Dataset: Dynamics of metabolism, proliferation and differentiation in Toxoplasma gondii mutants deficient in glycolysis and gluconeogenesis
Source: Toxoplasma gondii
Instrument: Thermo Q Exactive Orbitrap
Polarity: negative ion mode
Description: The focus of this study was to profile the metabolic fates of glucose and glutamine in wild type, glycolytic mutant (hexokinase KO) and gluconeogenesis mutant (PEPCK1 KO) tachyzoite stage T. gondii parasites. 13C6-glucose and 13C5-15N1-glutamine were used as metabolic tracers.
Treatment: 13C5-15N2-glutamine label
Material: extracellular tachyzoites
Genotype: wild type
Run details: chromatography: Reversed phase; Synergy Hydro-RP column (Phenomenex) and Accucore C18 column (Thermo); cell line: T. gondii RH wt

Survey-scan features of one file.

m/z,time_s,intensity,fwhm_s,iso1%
846.680,941,5.2e4,11,-
323.107,941,5.1e4,12,-
186.085,941,4.0e4,1,-
305.176,941,3.6e4,2,-
447.300,941,1.2e5,8,-
299.149,941,9.6e4,23,-
828.577,941,4.9e4,13,-
159.859,941,3.7e4,2,-
853.579,941,3.6e4,7,-
267.144,941,1.2e5,15,-
304.862,941,4.9e4,2,-
809.519,941,3.8e4,3,-
155.034,941,3.5e4,11,-
209.881,941,7.6e4,62,-
225.149,941,3.4e4,18,-
621.111,942,4.4e4,3,-
285.207,942,1.2e5,6,-
512.160,942,4.7e4,5,-
117.928,942,3.5e4,6,-
215.009,943,5.1e4,10,-
565.335,943,9.1e4,7,-
481.258,943,5.8e4,5,-
220.147,943,1.2e5,34,-
360.258,943,5.9e4,7,-
790.520,943,5.1e4,10,-
405.286,943,3.8e4,2,-
193.035,943,3.7e4,5,-
539.188,943,1.4e5,44,-
857.676,944,1.9e5,52,61
830.593,944,1.6e5,58,-
283.192,944,6.1e4,13,-
855.596,944,4.5e4,4,-
671.467,944,4.4e4,10,-
328.237,944,3.9e4,4,-
832.608,944,1.1e5,51,51
551.218,944,6.3e4,28,-
237.186,944,5.0e4,7,-
493.148,944,4.3e4,7,-
434.268,944,4.1e4,6,-
113.988,944,3.5e4,7,-
